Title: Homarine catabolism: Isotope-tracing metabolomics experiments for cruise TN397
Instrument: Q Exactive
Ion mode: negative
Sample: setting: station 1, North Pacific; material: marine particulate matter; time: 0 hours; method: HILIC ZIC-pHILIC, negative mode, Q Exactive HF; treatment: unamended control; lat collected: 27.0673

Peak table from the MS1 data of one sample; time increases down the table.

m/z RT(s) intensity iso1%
256.2365 305 1.5e5 -
136.0507 306 5.4e5 12
117.0198 306 1.3e5 -
171.1384 306 7.2e4 -
96.0443 306 6.8e4 -
116.0343 306 6.2e4 -
237.0893 306 5.5e4 -
172.0704 306 5.4e4 -
154.9465 306 4.3e4 -
90.0266 307 1.4e5 -
214.0796 307 9.3e4 -
78.9657 307 5.6e4 -
123.0303 307 5.3e4 -
228.0699 307 5.0e4 -
172.1212 308 6.8e4 -
103.0291 308 4.6e4 -
78.9177 310 6.9e4 -
141.0006 311 8.0e4 -
61.0013 312 3.5e5 -
93.0335 312 2.8e5 -
61.9982 312 1.3e5 -
79.9562 312 1.0e5 -
214.0803 312 9.1e4 -
61.0270 313 1.1e5 -
93.0002 314 5.0e5 -
137.0711 314 4.9e4 -
98.9657 314 2.5e5 -
213.0888 314 7.9e4 -
211.9121 315 4.7e4 -
102.0550 316 2.0e5 -
61.0175 317 5.3e5 -
119.0479 317 4.6e4 -
96.9764 318 3.3e5 -
61.0043 318 9.9e4 -
293.1766 318 8.4e4 -
135.0497 318 5.7e4 -
213.0735 320 8.8e4 -
74.9896 320 8.5e4 -
157.0114 320 5.4e4 -
61.0360 321 1.1e5 -
91.0389 322 6.0e4 -
214.0808 323 7.6e4 -
96.0444 325 5.8e4 -
211.9125 325 4.4e4 -
116.9334 326 5.5e4 -
126.0299 326 5.4e4 -
199.1701 327 9.7e4 -
207.0660 327 8.6e4 -
147.0304 328 6.0e4 -
154.0614 328 4.9e4 -
96.9687 329 5.4e5 -
61.0014 329 2.8e5 -
98.9657 329 2.6e5 -
109.9409 329 6.3e4 -
176.0824 330 6.3e4 -
164.0459 332 6.7e4 -
132.0193 332 4.6e4 -
201.0890 333 6.6e4 -
249.1776 333 5.3e4 -
105.9825 333 5.2e4 -
149.0541 333 5.1e4 -
119.0434 333 5.0e4 -
248.7667 334 6.9e4 -
80.0107 335 6.0e4 -
136.9475 336 4.3e4 -
235.1213 337 9.1e4 -
165.0775 338 2.2e5 -
202.0732 338 2.0e5 -
112.0506 338 1.9e5 -
94.0036 338 1.7e5 -
140.0457 338 1.4e5 -
151.0617 338 1.3e5 -
213.0891 338 1.3e5 -
137.0459 338 1.3e5 -
211.0735 338 1.0e5 -
93.0196 338 9.6e4 -
68.0243 338 8.7e4 -
214.0798 338 7.8e4 -
243.1000 338 7.5e4 -
187.0981 338 7.4e4 -
101.0345 338 7.3e4 -
112.0142 338 6.5e4 -
83.0433 338 6.0e4 -
227.1047 338 5.1e4 -
179.0569 338 4.5e4 -
164.0571 338 4.5e4 -
226.8862 340 4.4e4 -
82.9598 341 7.0e4 -
98.9657 343 2.4e5 -
61.0062 343 1.1e5 -
228.0698 344 5.2e4 -
76.9869 345 4.0e5 -
61.0010 346 5.0e5 -
61.0272 346 9.9e4 -
149.0542 346 6.2e4 -
189.0890 346 6.1e4 -
93.0083 346 4.2e5 -
108.0387 346 1.9e5 -
146.0464 346 1.9e5 -
165.0775 346 1.7e5 -
